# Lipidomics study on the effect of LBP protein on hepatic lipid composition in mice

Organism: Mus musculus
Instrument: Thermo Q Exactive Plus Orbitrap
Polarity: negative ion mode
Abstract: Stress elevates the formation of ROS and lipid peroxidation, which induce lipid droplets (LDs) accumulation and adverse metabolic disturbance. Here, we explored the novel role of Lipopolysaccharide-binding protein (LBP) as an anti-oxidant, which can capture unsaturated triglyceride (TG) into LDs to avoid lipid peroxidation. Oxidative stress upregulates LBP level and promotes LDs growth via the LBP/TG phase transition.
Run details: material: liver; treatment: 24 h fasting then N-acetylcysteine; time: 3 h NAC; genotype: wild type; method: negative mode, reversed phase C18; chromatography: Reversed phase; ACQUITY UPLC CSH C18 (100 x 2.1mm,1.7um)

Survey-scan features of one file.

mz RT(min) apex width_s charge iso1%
810.641 13.78 6.9e4 8 - -
1054.786 13.78 6.4e4 7 1 71
702.618 13.80 1.1e6 6 1 46
780.635 13.80 7.4e5 6 1 53
826.624 13.80 5.9e5 6 1 68
729.637 13.80 5.4e5 6 1 49
784.624 13.80 1.8e5 10 1 42
666.640 13.80 1.6e5 7 - -
1123.779 13.80 7.1e4 7 - -
1035.765 13.83 1.3e5 21 - -
680.531 13.85 3.1e5 7 - -
779.537 13.85 2.0e5 8 1 69
734.536 13.85 1.3e5 6 1 63
670.525 13.85 1.1e5 8 - -
1316.241 13.88 5.4e5 6 1 79
714.541 13.88 3.9e5 8 1 63
928.799 13.88 3.6e5 6 1 46
1306.213 13.88 3.5e5 6 1 82
717.542 13.88 3.4e5 8 1 39
792.602 13.88 3.4e5 8 1 37
724.648 13.88 3.3e5 7 1 59
762.529 13.88 2.8e5 7 1 59
722.630 13.88 2.6e5 8 - -
708.614 13.88 2.4e5 6 - -
301.225 13.88 2.1e5 7 - -
775.542 13.88 1.7e5 6 - -
718.646 13.88 1.5e5 8 - -
900.770 13.88 1.4e5 8 1 46
732.633 13.88 1.1e5 12 - -
766.657 13.88 1.0e5 8 - -
656.885 13.88 9.7e4 21 - -
693.595 13.88 8.7e4 7 - -
769.509 13.88 8.7e4 15 1 61
843.528 13.88 7.9e4 6 - -
328.236 13.88 7.2e4 8 - -
582.881 13.88 6.9e4 36 - -
806.498 13.88 6.5e4 8 - -
473.306 13.88 6.5e4 24 - -
209.118 13.88 6.3e4 89 - -
710.631 13.90 3.4e5 13 - -
938.692 13.90 2.2e5 4 1 53
843.684 13.90 1.0e5 10 - -
731.635 13.90 9.6e4 11 - -
836.541 13.90 8.1e4 33 - -
229.144 13.90 7.9e4 31 - -
301.217 13.90 6.3e4 19 - -
734.631 13.92 1.0e5 12 1 69
786.639 13.94 2.9e5 10 1 47
742.656 13.94 1.4e5 7 - -
812.654 13.94 6.6e4 5 - -
1046.774 13.97 4.7e5 5 1 64
890.686 13.97 3.2e5 10 1 55
754.657 13.97 1.1e5 7 - -
1114.761 13.97 9.1e4 5 - -
696.608 13.99 3.4e5 7 - -
820.614 13.99 1.1e5 6 1 51
700.599 13.99 7.9e4 7 1 47
555.478 14.01 4.9e5 6 1 34
1004.770 14.01 3.4e5 7 1 52
659.540 14.01 1.7e5 4 - -
916.703 14.01 1.2e5 8 1 52
656.576 14.01 8.3e4 10 1 43
683.595 14.01 8.3e4 17 1 59
713.575 14.04 9.1e5 8 1 41
779.599 14.04 2.3e5 9 1 58
712.579 14.04 2.3e5 8 - -
723.488 14.04 1.2e5 7 1 57
682.592 14.04 1.1e5 15 - -
266.151 14.04 9.7e4 8 - -
781.563 14.04 8.7e4 7 1 39
836.655 14.04 8.3e4 6 1 56
1085.779 14.04 7.8e4 10 1 75
396.891 14.04 7.5e4 16 - -
333.135 14.04 6.5e4 14 - -
801.444 14.04 6.5e4 6 - -
362.941 14.04 6.1e4 18 - -
887.723 14.08 8.3e5 9 1 53
955.711 14.08 1.2e5 9 1 68
1030.786 14.08 1.1e5 10 1 77
668.612 14.15 2.2e5 7 1 53
708.651 14.15 1.6e5 7 1 45
294.951 14.15 7.4e4 28 - -
792.619 14.18 8.7e4 6 1 74
1012.775 14.18 7.3e4 6 1 59
980.771 14.20 8.8e4 8 1 52
652.626 14.23 6.6e5 7 1 50
672.609 14.23 5.8e5 6 1 45
699.626 14.23 3.9e5 7 1 39
796.614 14.23 3.6e5 6 1 62
750.623 14.23 2.9e5 7 1 52
642.597 14.23 1.4e5 6 - -
710.623 14.27 6.0e5 6 - -
737.644 14.27 3.6e5 10 - -
788.642 14.27 2.5e5 12 - -
726.662 14.30 5.6e5 6 1 57
828.651 14.30 2.1e5 7 - -
716.632 14.30 1.7e5 4 - -
840.641 14.30 1.0e5 4 - -
776.541 14.32 2.9e5 13 - -
855.595 14.32 1.1e5 27 - -
